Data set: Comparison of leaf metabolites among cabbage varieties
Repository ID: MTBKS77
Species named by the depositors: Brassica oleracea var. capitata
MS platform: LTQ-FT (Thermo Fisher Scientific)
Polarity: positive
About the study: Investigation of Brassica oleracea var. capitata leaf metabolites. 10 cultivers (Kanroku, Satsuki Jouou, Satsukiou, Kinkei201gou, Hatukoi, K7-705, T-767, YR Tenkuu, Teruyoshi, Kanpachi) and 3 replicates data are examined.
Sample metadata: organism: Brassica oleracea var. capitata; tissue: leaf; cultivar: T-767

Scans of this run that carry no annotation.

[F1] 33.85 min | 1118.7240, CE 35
#m/z,Intensität
410.4232,10
675.4896,9
794.1956,56
794.8110,20
860.5270,34
956.4829,100
1008.4763,42
1009.3530,16
1064.3911,26
1082.3787,23
1100.8394,57

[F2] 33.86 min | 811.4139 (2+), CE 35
#m/z,Intensität
308.2911,3
666.0873,12
680.1633,50
681.0541,8
722.7286,11
723.4831,3
727.7561,6
736.6386,100
737.4510,23
788.2127,16
788.9886,6
793.2310,6
794.1218,7
801.6724,4
994.4510,4
1065.4753,6
1066.5061,5
1164.5020,13
1165.5372,13
1166.6650,3
1221.6499,6
1222.6051,5

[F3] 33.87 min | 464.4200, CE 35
#m/z,Intensität
230.2744,100

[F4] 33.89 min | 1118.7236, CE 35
#m/z,Intensität
648.3719,37
668.0483,14
672.5885,19
681.0178,11
776.7488,11
794.8022,100
816.6635,15
902.4012,33
913.1068,16
922.1038,15
955.5681,50
956.4978,19
1054.4786,16
1060.3823,41
1064.6028,11
1082.0712,33

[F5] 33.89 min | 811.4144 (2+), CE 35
#m/z,Intensität
308.0892,3
666.3993,11
680.1601,42
681.0112,10
722.7090,10
723.4703,3
727.9708,5
736.7078,100
737.6108,20
788.3840,18
793.6487,11
801.6874,4
995.4438,2
1065.4508,4
1066.5576,5
1164.4988,13
1165.5284,12
1166.5607,5
1221.7915,5
1222.6320,5
1223.5750,2

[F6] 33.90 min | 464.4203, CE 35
#m/z,Intensität
230.2790,100

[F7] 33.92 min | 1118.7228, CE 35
#m/z,Intensität
485.1599,22
532.4203,25
624.2603,18
654.6344,7
794.4625,100
816.4620,23
872.3639,15
892.5247,22
955.4712,42
956.5015,33
1054.4170,25

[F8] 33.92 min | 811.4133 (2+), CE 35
#m/z,Intensität
666.1491,11
667.0053,4
680.1614,39
680.9988,11
722.7222,10
723.5269,4
736.6610,100
737.4954,24
788.2211,17
789.0877,6
793.1976,6
793.8893,6
801.6660,4
994.3650,3
995.5190,4
1065.4259,5
1066.5270,5
1164.5984,11
1165.5767,12
1166.5750,4
1221.6498,5
1222.5405,5

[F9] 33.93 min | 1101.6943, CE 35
#m/z,Intensität
339.1981,5
357.3892,2
372.3136,3
391.0659,3
485.2327,18
486.2768,9
504.2162,3
514.2810,3
598.3283,2
607.3590,9
632.2286,5
647.2795,28
665.2895,100
745.1128,3
859.3885,2
891.4843,6
892.3894,6
970.4451,7
988.4392,3
1043.4404,16
1073.4729,3
1083.5890,25

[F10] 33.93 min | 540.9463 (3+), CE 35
#m/z,Intensität
404.7448,7
453.7995,3
456.2397,3
479.6893,2
482.0457,9
491.3500,21
497.6937,8
505.9965,6
509.7549,17
521.9470,4
523.1055,6
524.9276,3
528.8860,3
555.2786,5
582.6519,4
626.3423,4
680.2147,16
736.3257,100
736.9319,76
802.2522,4
1066.6271,4

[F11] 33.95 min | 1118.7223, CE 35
#m/z,Intensität
499.4466,14
532.3765,92
663.0590,51
665.3717,21
666.3986,81
673.4579,38
779.4952,10
783.5037,51
794.1555,65
866.8590,73
956.3754,89
1074.5588,100
1100.4878,81

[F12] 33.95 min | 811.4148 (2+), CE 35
#m/z,Intensität
666.1633,13
679.7929,24
680.4886,37
722.7766,14
723.5161,4
727.5878,4
728.4618,4
736.6125,100
737.4687,24
787.8121,9
788.5724,12
793.2482,7
794.0318,6
802.1189,5
994.4378,4
1065.4561,4
1066.4026,5
1164.5273,15
1165.5385,13
1166.5970,4
1221.5525,6
1222.5625,6

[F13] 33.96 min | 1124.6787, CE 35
#m/z,Intensität
864.6006,2
994.5431,5
995.5574,7
1037.7394,3
1038.6572,4
1065.6484,68
1066.6407,100
1095.6473,2
1096.6431,4
1105.6724,15
1106.6125,25

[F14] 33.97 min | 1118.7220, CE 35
#m/z,Intensität
794.0841,24
889.4310,45
920.3120,58
956.6022,100
1059.2556,36
1086.7847,30
1100.6869,28

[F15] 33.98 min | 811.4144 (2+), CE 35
#m/z,Intensität
665.8132,5
666.4957,10
680.1791,51
680.9828,11
722.7399,16
723.4326,4
727.9875,6
736.2934,25
736.9904,100
737.9688,4
787.8610,4
788.5708,22
793.1020,7
794.0746,7
802.0308,5
1065.5146,5
1066.5449,7
1164.5374,8
1165.5405,16
1166.6028,4
1221.6041,6
1222.6277,8

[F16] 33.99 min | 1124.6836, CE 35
#m/z,Intensität
863.5859,3
898.6349,2
994.6492,8
995.6501,7
1037.6030,4
1038.5686,4
1065.6760,100
1066.6288,92
1095.6383,4
1096.6017,4
1105.6537,21
1106.6133,23

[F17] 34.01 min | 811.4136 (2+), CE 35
#m/z,Intensität
666.1650,13
666.9269,4
679.7668,21
680.4863,44
722.3201,4
723.1127,12
727.7120,6
728.5150,3
736.6635,100
737.4774,29
788.2162,17
788.8677,9
793.6786,10
801.7976,4
994.6116,4
1065.4105,6
1066.4510,6
1164.5259,13
1165.5928,15
1166.5742,6
1221.7960,6
1222.6467,7

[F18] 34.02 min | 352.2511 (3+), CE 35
#m/z,Intensität
166.1358,29
182.0364,2
184.0614,100
214.2684,10

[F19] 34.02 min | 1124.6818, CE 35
#m/z,Intensität
863.5986,2
994.5662,5
995.6670,6
1037.6663,3
1038.6368,4
1065.6152,75
1066.5986,100
1067.6595,2
1095.8398,3
1096.6870,3
1105.6869,19
1106.6637,25

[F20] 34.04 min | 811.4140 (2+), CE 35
#m/z,Intensität
665.8376,7
666.5486,11
680.1098,48
680.8858,9
722.6904,10
723.5743,4
728.1115,5
736.6538,100
737.4766,21
788.1928,15
789.0391,5
793.2111,8
794.0311,5
801.6639,5
994.4414,3
1065.4888,7
1066.4614,5
1164.5780,15
1165.5819,12
1166.4956,4
1221.6312,5
1222.6393,6

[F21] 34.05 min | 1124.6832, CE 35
#m/z,Intensität
994.5725,4
995.6100,7
1038.6267,4
1065.6543,50
1066.6292,100
1096.8010,4
1105.8186,14
1106.7014,22

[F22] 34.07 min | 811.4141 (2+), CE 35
#m/z,Intensität
308.1270,4
666.1400,11
680.1454,58
680.9837,11
722.7812,16
723.6852,3
727.5889,3
728.3853,4
736.3755,65
737.0407,100
788.1580,21
788.8999,5
793.4659,11
801.8514,7
994.5175,4
1065.5374,7
1066.4961,7
1164.5684,16
1165.5914,16
1166.6108,6
1221.7009,6
1222.6365,5

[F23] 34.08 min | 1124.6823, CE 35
#m/z,Intensität
898.6073,2
994.5831,6
995.6151,7
1037.6615,3
1038.7048,4
1065.6727,93
1066.6694,100
1095.6394,2
1096.7192,3
1105.6760,21
1106.6805,24

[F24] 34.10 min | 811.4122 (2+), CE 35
#m/z,Intensität
308.2226,2
665.8454,5
666.4998,8
679.8789,21
680.5421,31
722.6960,13
723.5637,3
727.8300,3
736.6646,100
737.5203,14
787.7763,8
788.5330,12
793.1923,7
794.1352,5
994.4042,3
1065.4574,6
1066.5385,5
1164.5439,11
1165.5636,13
1166.6849,3
1221.5884,5
1222.5142,5

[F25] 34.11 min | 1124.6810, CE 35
#m/z,Intensität
994.5751,5
995.6193,6
1037.6555,3
1038.6958,4
1065.6870,76
1066.6477,100
1095.6547,3
1096.6663,4
1105.6484,17
1106.6270,25

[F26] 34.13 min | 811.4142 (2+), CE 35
#m/z,Intensität
308.2384,4
666.2098,14
679.8245,24
680.5007,42
722.3707,3
722.9955,11
727.8362,4
736.6788,100
737.4605,30
788.1815,18
788.9921,7
793.1155,4
801.7978,4
994.6061,3
995.4077,3
1065.4878,6
1066.4204,8
1164.5104,12
1165.5859,14
1166.5797,6
1221.5824,6
1222.6240,7

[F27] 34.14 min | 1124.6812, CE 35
#m/z,Intensität
994.5161,5
995.6285,6
1037.5947,2
1038.6619,4
1065.6387,76
1066.6238,100
1067.5820,2
1095.6219,2
1096.7411,4
1105.6907,19
1106.6420,23

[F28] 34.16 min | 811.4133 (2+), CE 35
#m/z,Intensität
666.1253,11
680.0744,48
681.0209,8
722.6780,11
723.5552,3
727.5648,3
728.6628,3
736.5948,100
737.4691,20
788.1307,17
788.9749,5
793.0847,6
793.8419,5
801.7372,4
994.3998,3
1065.4583,6
1066.4370,5
1164.4672,12
1165.5570,12
1166.5774,2
1221.6263,6
1222.6394,4

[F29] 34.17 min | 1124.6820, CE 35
#m/z,Intensität
863.4709,2
994.5762,4
995.5859,6
1037.8855,2
1038.7012,3
1065.6230,56
1066.6111,100
1067.5405,3
1096.6382,4
1105.6461,9
1106.6350,28

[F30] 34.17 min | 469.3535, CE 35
#m/z,Intensität
213.2029,11
223.0505,12
231.0635,100
256.0911,9
293.2986,10
300.9390,23
315.1309,12
339.0826,9
370.1932,12
376.9614,12
386.9667,32
396.3703,21
409.1553,38
411.1340,29
415.8035,31
422.9430,24
425.2210,27
428.1922,46
437.4507,50
450.9817,98
453.2080,24
454.7132,42

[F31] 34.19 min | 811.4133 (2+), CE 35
#m/z,Intensität
666.1127,16
680.1143,45
680.9996,10
722.6379,14
723.5492,3
727.6884,4
728.5063,3
736.5951,100
737.4845,18
787.8719,10
788.5895,13
793.1710,7
794.0483,4
801.7601,6
994.3447,3
1065.4380,7
1066.4392,5
1164.4688,16
1165.5405,12
1166.6104,4
1221.5435,7
1222.5674,5

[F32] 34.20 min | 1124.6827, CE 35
#m/z,Intensität
863.4971,2
864.4600,2
994.5902,8
995.6332,6
1037.5848,3
1038.6355,4
1065.6760,100
1066.6421,97
1095.5869,4
1096.7709,4
1105.6808,25
1106.6627,25

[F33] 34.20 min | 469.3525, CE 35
#m/z,Intensität
190.9389,29
210.1766,30
213.0737,46
231.0771,100
283.1295,30
313.3037,37
349.0208,63
353.0868,46
380.1364,33
388.0316,55
391.0659,40
410.0495,30
412.2744,41
424.9122,54
427.1833,49
428.1478,43
432.9328,35
440.9279,40
451.1272,81
452.3662,34
455.5052,36
460.4923,99

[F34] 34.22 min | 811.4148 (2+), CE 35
#m/z,Intensität
666.1530,12
666.9396,3
680.1535,48
681.0151,13
722.6463,11
723.5811,3
727.7713,4
736.6801,100
737.5656,20
787.9395,9
788.5983,15
793.2178,6
794.0536,7
801.6765,5
995.4915,4
1065.5913,5
1066.6230,5
1164.5872,13
1165.5833,11
1166.6166,4
1221.5098,5
1222.6084,5

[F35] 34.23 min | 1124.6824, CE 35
#m/z,Intensität
863.4244,2
994.5415,4
995.6068,7
1037.7689,2
1038.6147,4
1065.6239,51
1066.6184,100
1067.6724,2
1096.6542,4
1105.6863,11
1106.6654,23

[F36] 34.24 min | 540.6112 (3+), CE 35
#m/z,Intensität
159.3442,12
180.3224,37
226.0221,21
296.0927,44
359.1625,12
368.1990,20
393.1672,100
406.1328,10
412.3029,30
472.8536,32
482.8198,31
496.5768,22
509.8384,22
510.5105,54
512.3651,28
513.2653,9
521.1460,49
522.2101,19
523.2458,36
528.6728,89
671.2925,65
736.3901,52

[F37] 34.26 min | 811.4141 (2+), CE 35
#m/z,Intensität
665.8440,6
666.4896,12
680.0910,60
680.9766,11
722.4229,6
723.0885,15
727.7067,5
736.2728,61
737.0837,100
788.1597,29
789.0065,6
792.6965,5
793.6415,9
801.7527,5
994.3728,5
1065.5499,8
1066.5273,6
1164.5413,15
1165.6138,16
1166.5958,6
1221.5580,7
1222.5806,7

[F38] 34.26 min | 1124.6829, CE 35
#m/z,Intensität
863.4518,2
864.5247,2
994.6422,7
995.6123,7
1037.7007,3
1038.6254,4
1062.7244,2
1065.6840,91
1066.6311,100
1095.6071,3
1096.5952,4
1105.6614,20
1106.6388,26

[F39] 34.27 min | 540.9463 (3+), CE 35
#m/z,Intensität
179.1819,3
232.3555,3
285.1147,5
287.4152,3
327.1160,3
341.9987,4
383.8832,4
407.4545,3
467.0366,5
481.1484,3
482.2734,4
482.9792,4
491.3784,19
497.8976,3
505.3913,3
513.1680,4
519.8976,3
523.0945,8
680.2072,16
736.6963,100
780.5831,5
1065.3484,5

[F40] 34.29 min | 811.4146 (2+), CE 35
#m/z,Intensität
665.8261,7
666.4554,11
680.1576,58
680.9680,13
722.6285,17
723.5336,6
728.0938,8
736.3471,46
737.0441,100
788.2331,23
788.9511,8
793.2673,11
794.0396,8
801.7253,5
994.4335,4
1065.4716,9
1066.5227,9
1164.5430,16
1165.6005,17
1166.5100,5
1221.6566,6
1222.5889,8

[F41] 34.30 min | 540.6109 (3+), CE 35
#m/z,Intensität
258.9880,23
276.8774,12
283.3802,9
310.2367,10
317.8167,7
325.2776,13
353.1923,10
375.0329,9
449.2808,6
452.1619,16
477.8040,6
496.1080,12
509.0384,6
515.1240,6
516.6072,5
522.5537,34
523.3624,6
527.5561,26
680.0920,23
736.4128,100
992.5683,4
1203.6841,7

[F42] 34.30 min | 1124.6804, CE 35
#m/z,Intensität
994.5962,6
995.6814,7
1037.8397,3
1038.6869,3
1065.6060,61
1066.6270,100
1067.6200,2
1095.6458,3
1096.6871,4
1105.6296,13
1106.6232,25

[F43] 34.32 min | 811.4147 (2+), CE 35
#m/z,Intensität
666.1652,14
667.0572,4
680.2933,65
681.4059,3
722.6928,14
723.4080,4
727.8256,5
728.6496,3
736.6780,100
737.5023,27
788.2333,18
788.9754,5
793.7070,11
801.6952,5
994.3476,4
1065.5654,6
1066.5939,6
1164.5525,12
1165.5389,17
1166.5225,5
1221.5818,4
1222.5476,7

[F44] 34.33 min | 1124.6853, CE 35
#m/z,Intensität
863.6093,2
864.6610,2
994.5848,6
995.5952,7
1037.6636,4
1038.6819,4
1065.7864,92
1066.6733,100
1067.5740,2
1095.5282,3
1096.6733,5
1105.6376,17
1106.6063,28

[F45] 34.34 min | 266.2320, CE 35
#m/z,Intensität
138.1817,4
166.1539,7
167.0573,7
174.0247,11
201.9531,52
203.1256,2
222.1489,2
222.9824,3
224.9700,4
237.9849,100
249.1098,29
250.0914,19
250.9432,20

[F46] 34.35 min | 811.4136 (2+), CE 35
#m/z,Intensität
308.2339,3
665.7835,6
666.4581,9
672.0408,2
679.7975,19
680.5177,35
722.6760,14
728.0272,5
736.6543,100
737.4348,22
787.9894,8
788.6804,13
793.2391,7
793.9853,5
801.7682,5
1065.4679,6
1066.4873,4
1164.4739,12
1165.5425,13
1166.4923,5
1221.5492,5
1222.5115,6

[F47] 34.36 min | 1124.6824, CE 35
#m/z,Intensität
994.5586,5
995.5715,8
1037.7120,3
1038.6476,3
1065.6687,63
1066.6226,100
1095.6344,2
1096.6545,3
1105.8220,19
1106.6553,22

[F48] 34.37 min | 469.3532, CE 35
#m/z,Intensität
211.0177,13
216.0175,15
230.9547,23
247.2678,15
253.2758,26
266.8636,11
293.0348,17
317.1788,11
323.2906,32
332.9688,9
335.7838,10
384.4431,9
388.1565,14
404.7318,15
422.7227,17
427.8540,36
432.9641,11
442.1400,13
451.1486,100
452.1613,23
453.2329,25
459.7385,42

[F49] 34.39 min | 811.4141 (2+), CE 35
#m/z,Intensität
308.2118,3
665.8239,6
666.5530,12
680.1790,50
681.0818,9
722.9152,16
728.1956,5
736.6678,100
737.4665,21
788.2228,19
789.0751,4
793.0660,6
793.9964,8
801.8738,5
994.4589,3
1065.4636,7
1066.5140,6
1164.4775,14
1165.5288,15
1166.6173,4
1221.6533,4
1222.5690,6

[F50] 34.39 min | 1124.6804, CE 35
#m/z,Intensität
863.4758,2
864.4926,2
994.5964,6
995.7317,7
1037.6008,3
1038.6187,4
1065.6335,100
1066.6274,100
1095.6147,4
1096.7012,4
1105.5831,22
1106.6184,25

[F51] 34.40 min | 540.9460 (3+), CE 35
#m/z,Intensität
298.4962,3
313.8806,10
317.4918,4
405.5202,5
448.2454,5
453.3884,6
482.7097,3
491.3661,11
492.1470,2
497.8547,10
523.3564,5
526.0046,5
602.1711,4
626.4130,4
680.1313,16
728.2839,4
736.2409,34
736.8596,100

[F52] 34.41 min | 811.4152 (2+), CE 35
#m/z,Intensität
538.3527,3
666.1984,13
679.7787,17
680.4343,42
722.7542,15
723.5923,4
727.8050,4
736.6672,100
737.4745,29
764.1562,3
788.2218,18
788.9384,5
793.5287,8
794.5589,3
801.7568,5
1065.4243,6
1066.4626,9
1164.5830,12
1165.5762,15
1166.5706,5
1221.4869,4
1222.5227,6

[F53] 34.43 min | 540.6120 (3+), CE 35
#m/z,Intensität
231.3500,13
240.2967,21
266.2278,19
268.6964,27
275.0870,22
326.9791,29
409.2351,24
427.2367,27
434.7255,22
441.0468,17
445.1479,11
455.2650,25
457.2557,11
458.3638,15
460.3156,20
464.2493,11
494.2039,15
496.4311,13
508.9057,22
521.5422,13
522.3271,23
736.2419,100

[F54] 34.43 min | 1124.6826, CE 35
#m/z,Intensität
863.4996,3
864.6056,2
994.6199,6
995.6151,8
1037.7454,4
1038.7371,3
1065.6426,91
1066.6531,100
1095.6165,3
1096.7213,4
1105.6572,21
1106.6854,25

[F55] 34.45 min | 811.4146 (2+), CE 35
#m/z,Intensität
666.1572,11
666.9051,6
671.4614,3
679.7657,20
680.4842,40
722.7377,11
723.5106,5
727.7886,6
736.6671,100
737.5371,25
787.8336,6
788.5838,25
793.6025,9
802.1293,5
995.5556,3
1065.5308,6
1066.5090,5
1164.7087,13
1165.6335,13
1166.6246,6
1221.6826,5
1222.7295,8

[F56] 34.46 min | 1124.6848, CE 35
#m/z,Intensität
863.5984,2
994.5286,5
995.5950,8
1037.7052,2
1038.6580,4
1065.7278,78
1066.6493,100
1095.6176,2
1096.5930,4
1105.6536,16
1106.6074,27

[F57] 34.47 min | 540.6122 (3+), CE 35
#m/z,Intensität
231.9245,7
287.4208,33
294.7989,31
296.4584,27
335.3086,18
378.0444,12
378.8690,6
403.2760,14
407.3160,28
411.2626,10
424.9413,29
447.1739,30
449.3254,37
466.7299,40
495.2720,19
496.5162,12
512.4333,17
522.2651,100
736.4509,19
808.4485,26
1065.5562,14

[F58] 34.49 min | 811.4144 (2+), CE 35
#m/z,Intensität
666.1501,14
680.0989,47
680.9161,12
722.6793,12
723.4955,4
727.8521,4
736.6254,100
737.4664,27
788.1858,21
788.9742,7
793.2710,6
793.9918,8
802.1096,6
994.2974,3
995.3940,3
1065.5341,7
1066.4624,4
1164.5625,16
1165.6018,15
1166.6348,4
1221.5532,5
1222.5393,7

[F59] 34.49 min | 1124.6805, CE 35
#m/z,Intensität
994.6689,3
995.6318,7
1038.7205,3
1065.6438,42
1066.6190,100
1096.5885,4
1105.7473,13
1106.6426,21

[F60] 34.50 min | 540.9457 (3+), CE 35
#m/z,Intensität
404.8157,2
491.1801,6
491.7997,9
493.9329,3
498.0508,7
509.8247,8
525.9515,5
528.9451,3
582.9905,7
680.1481,6
736.6868,100

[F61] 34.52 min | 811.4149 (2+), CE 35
#m/z,Intensität
666.2141,10
666.9412,3
680.1329,46
680.9588,11
722.3851,5
723.1225,9
728.0011,4
736.6898,100
737.6292,20
787.8866,7
788.6057,17
793.1708,6
794.0115,8
802.1913,3
994.4324,3
1065.5344,5
1066.5554,4
1164.5231,11
1165.5192,13
1166.5696,5
1221.5406,5
1222.6241,5

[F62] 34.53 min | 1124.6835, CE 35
#m/z,Intensität
863.5321,3
994.6284,8
995.6577,6
1037.6157,3
1038.6125,3
1065.6512,100
1066.6519,90
1095.6011,4
1096.6497,4
1105.6689,24
1106.6560,24

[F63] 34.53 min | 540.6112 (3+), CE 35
#m/z,Intensität
177.1413,22
207.1721,21
227.1257,25
239.0645,42
288.8734,16
319.7600,53
327.3675,48
421.1057,100
440.1312,23
448.5123,33
469.4559,29
470.4233,27
480.1767,17
491.6212,42
498.2504,36
513.0613,54
522.5889,68
523.3655,31
525.4722,21
532.4937,73
667.7512,21
736.7918,37
